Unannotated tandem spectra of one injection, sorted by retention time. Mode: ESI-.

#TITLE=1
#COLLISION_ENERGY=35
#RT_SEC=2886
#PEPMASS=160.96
(93.08,30), (96.89,32), (124.98,703)
(125.94,52), (141.97,52), (160.93,1000)

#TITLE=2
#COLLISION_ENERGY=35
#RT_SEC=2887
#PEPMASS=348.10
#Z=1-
(206.95,1000), (208.02,48), (278.97,62)
(290.84,364), (303.98,921), (305.05,78)

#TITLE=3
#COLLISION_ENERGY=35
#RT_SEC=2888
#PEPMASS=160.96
(58.93,26), (92.77,43), (100.05,67)
(101.05,26), (101.96,69), (103.03,20)
(108.94,40), (116.85,66), (124.95,372)
(126.08,106), (131.03,51), (133.14,37)
(160.96,1000)

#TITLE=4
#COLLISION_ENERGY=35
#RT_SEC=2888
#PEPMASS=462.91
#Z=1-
(218.88,59), (394.78,44), (402.86,70)
(404.16,210), (404.88,1000), (405.83,161)

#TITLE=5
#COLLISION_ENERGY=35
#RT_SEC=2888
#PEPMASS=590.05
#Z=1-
(207.06,535), (208.17,45), (220.88,43)
(304.07,690), (305.16,68), (349.05,117)
(448.69,565), (449.91,131), (452.62,98)
(462.73,82), (464.70,42), (496.93,81)
(519.97,102), (520.77,139), (522.72,1000)
(531.85,505), (532.46,73), (533.08,197)
(542.39,116), (543.27,144), (544.51,177)
(545.54,86), (546.76,63), (568.31,42)

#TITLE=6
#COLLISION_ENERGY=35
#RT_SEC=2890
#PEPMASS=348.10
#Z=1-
(207.00,1000), (278.87,55), (290.85,409)
(304.00,969), (305.10,63)

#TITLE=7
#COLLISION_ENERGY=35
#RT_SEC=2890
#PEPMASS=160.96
(92.92,35), (96.98,25), (113.14,23)
(114.91,20), (116.79,30), (124.96,348)
(133.00,23), (141.66,32), (160.98,1000)

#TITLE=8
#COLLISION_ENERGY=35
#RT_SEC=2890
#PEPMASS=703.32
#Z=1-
(455.06,55), (460.80,290), (462.85,129)
(497.13,1000), (599.24,134), (600.33,81)
(633.44,62), (634.99,78), (644.75,88)
(645.67,66), (646.67,73), (655.39,53)
(656.38,102), (657.45,124), (658.80,244)
(659.95,44), (685.01,40)

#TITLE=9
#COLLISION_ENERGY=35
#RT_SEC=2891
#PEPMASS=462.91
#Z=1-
(218.89,57), (220.94,68), (394.88,52)
(402.93,79), (404.19,213), (404.86,1000)
(405.87,145)

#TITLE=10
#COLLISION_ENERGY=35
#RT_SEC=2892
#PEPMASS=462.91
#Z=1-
(219.01,47), (220.94,54), (404.00,180)
(404.94,1000), (405.92,126)

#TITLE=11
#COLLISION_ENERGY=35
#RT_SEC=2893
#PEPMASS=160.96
(101.01,45), (117.10,60), (124.94,769)
(127.02,63), (130.14,43), (131.10,66)
(143.37,66), (160.90,1000)

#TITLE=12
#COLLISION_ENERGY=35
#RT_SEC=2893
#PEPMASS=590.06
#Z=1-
(207.03,517), (276.96,43), (286.68,41)
(304.16,707), (305.26,95), (369.98,82)
(419.36,43), (448.90,766), (449.96,240)
(451.76,67), (452.89,74), (462.92,193)
(519.82,69), (520.67,209), (522.07,175)
(522.91,1000), (531.99,668), (533.05,149)
(542.30,69), (542.97,108), (543.91,75)
(544.92,128), (546.32,58)

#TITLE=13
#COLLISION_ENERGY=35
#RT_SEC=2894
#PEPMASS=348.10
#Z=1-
(206.95,1000), (278.98,76), (290.86,391)
(304.05,961), (305.15,59)

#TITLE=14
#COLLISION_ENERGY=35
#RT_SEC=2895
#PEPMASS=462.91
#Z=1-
(218.90,64), (220.89,48), (404.09,189)
(404.81,1000), (405.89,162)

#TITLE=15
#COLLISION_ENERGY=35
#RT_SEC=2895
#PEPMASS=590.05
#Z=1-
(206.99,453), (207.97,55), (304.04,610)
(305.13,42), (348.63,59), (369.98,77)
(448.87,826), (449.97,104), (452.77,52)
(453.75,52), (454.64,69), (463.06,63)
(464.90,57), (520.20,267), (521.24,61)
(522.73,1000), (531.94,559), (532.96,142)
(541.89,66), (542.96,187), (544.05,107)
(544.99,70), (546.94,61), (570.90,47)

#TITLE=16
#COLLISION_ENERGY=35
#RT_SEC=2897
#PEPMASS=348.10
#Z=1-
(206.95,944), (208.08,53), (278.89,59)
(290.84,415), (304.02,1000), (305.06,66)

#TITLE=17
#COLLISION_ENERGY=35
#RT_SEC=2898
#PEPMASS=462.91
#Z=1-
(218.87,77), (221.00,46), (395.01,56)
(403.82,200), (404.77,1000), (405.77,208)

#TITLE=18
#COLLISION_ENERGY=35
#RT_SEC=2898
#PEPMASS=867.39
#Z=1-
(506.97,41), (524.92,59), (661.17,1000)
(662.33,113), (668.11,222), (669.05,85)
(709.99,115), (711.00,58), (822.95,85)

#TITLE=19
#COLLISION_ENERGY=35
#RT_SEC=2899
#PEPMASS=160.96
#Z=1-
(112.03,41), (115.70,102), (124.99,603)
(127.12,30), (131.07,33), (142.60,68)
(161.00,1000)

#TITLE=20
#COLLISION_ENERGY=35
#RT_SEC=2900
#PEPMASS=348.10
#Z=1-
(206.98,988), (208.01,50), (278.85,76)
(281.00,43), (290.83,383), (303.98,1000)
(305.09,69)

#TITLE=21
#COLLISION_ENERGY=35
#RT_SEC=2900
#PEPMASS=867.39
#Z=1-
(507.09,49), (524.81,60), (661.20,1000)
(662.38,103), (668.12,184), (669.16,61)
(709.97,162), (711.14,44), (822.96,48)

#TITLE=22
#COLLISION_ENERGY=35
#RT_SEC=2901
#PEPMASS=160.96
(84.98,103), (99.18,61), (115.23,67)
(117.00,41), (124.49,59), (125.09,660)
(126.00,60), (132.95,101), (160.91,1000)

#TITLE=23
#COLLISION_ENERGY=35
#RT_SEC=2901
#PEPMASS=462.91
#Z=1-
(218.91,46), (220.96,41), (394.93,42)
(404.02,194), (404.84,1000), (405.81,113)

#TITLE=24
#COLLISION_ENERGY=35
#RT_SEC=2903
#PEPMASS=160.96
(88.98,71), (96.87,43), (114.88,79)
(116.91,35), (124.89,676), (128.81,38)
(131.08,157), (131.87,54), (160.96,1000)

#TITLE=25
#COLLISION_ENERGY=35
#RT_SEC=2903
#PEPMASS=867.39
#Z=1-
(507.03,95), (524.80,103), (661.22,1000)
(662.25,97), (668.07,321), (669.19,105)
(709.95,314), (710.98,102), (822.28,49)
(823.01,77)

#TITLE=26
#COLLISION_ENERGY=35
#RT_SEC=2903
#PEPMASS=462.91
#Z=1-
(160.99,43), (218.88,65), (220.93,74)
(402.85,90), (404.01,209), (404.84,1000)
(405.90,174)

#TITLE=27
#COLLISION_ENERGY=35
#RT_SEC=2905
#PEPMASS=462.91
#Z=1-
(218.89,49), (394.79,53), (403.98,135)
(404.86,1000), (405.86,140)

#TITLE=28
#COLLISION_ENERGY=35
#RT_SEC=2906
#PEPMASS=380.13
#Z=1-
(242.87,56), (265.15,426), (266.15,56)
(302.07,1000), (303.10,156), (310.85,55)

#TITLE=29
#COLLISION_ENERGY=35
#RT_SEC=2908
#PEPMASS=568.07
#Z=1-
(206.93,199), (219.03,52), (304.12,170)
(322.88,67), (324.82,42), (347.87,1000)
(407.06,51), (425.12,85), (467.12,167)
(498.72,83), (499.72,43), (500.77,63)
(520.71,69), (521.91,88), (525.14,249)

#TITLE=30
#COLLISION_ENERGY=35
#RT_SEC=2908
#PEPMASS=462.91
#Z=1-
(220.89,50), (404.03,243), (404.80,1000)
(405.86,229)

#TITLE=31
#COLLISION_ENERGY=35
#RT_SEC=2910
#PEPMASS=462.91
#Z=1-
(218.94,42), (220.92,52), (394.94,42)
(404.08,214), (404.78,1000), (405.85,115)
(415.90,44)

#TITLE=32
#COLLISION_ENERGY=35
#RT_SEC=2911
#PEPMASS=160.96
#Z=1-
(85.28,20), (114.92,37), (124.93,467)
(125.98,77), (129.03,19), (130.09,20)
(131.05,28), (131.88,21), (160.91,1000)

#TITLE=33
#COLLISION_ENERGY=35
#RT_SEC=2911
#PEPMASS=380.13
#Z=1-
(265.00,390), (302.12,1000), (303.12,190)
(310.88,40)

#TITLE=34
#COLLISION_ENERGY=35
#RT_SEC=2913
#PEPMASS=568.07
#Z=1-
(207.04,146), (304.09,193), (305.22,43)
(325.02,60), (347.82,1000), (348.69,54)
(407.31,76), (425.15,75), (432.40,65)
(467.09,164), (498.92,59), (499.87,56)
(500.70,102), (508.88,52), (510.97,58)
(521.39,157), (522.77,72), (525.22,150)

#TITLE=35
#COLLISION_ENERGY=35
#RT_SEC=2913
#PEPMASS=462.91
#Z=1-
(218.98,94), (220.94,49), (394.96,61)
(404.00,205), (404.83,1000), (405.82,155)
(415.76,50)

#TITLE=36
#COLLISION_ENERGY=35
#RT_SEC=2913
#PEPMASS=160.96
(73.25,25), (88.89,52), (97.29,34)
(124.97,557), (126.11,27), (130.91,109)
(141.95,23), (143.14,23), (160.97,1000)

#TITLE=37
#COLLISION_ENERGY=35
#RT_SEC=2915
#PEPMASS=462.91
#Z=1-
(160.87,40), (218.77,68), (220.97,54)
(403.91,187), (404.79,1000), (405.80,171)

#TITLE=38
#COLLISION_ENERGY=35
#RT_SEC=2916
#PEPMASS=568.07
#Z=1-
(207.07,177), (304.07,167), (322.75,64)
(347.81,1000), (348.89,67), (407.24,56)
(467.02,103), (498.75,85), (500.85,122)
(508.77,61), (521.65,104), (525.12,80)

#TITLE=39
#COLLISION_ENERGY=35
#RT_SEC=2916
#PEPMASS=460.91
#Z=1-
(161.00,42), (218.90,101), (393.00,58)
(402.82,1000), (403.85,165), (413.74,52)

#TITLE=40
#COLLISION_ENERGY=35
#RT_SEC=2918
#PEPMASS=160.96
(115.98,28), (125.01,679), (127.13,63)
(132.03,28), (132.96,28), (142.84,71)
(160.99,1000)

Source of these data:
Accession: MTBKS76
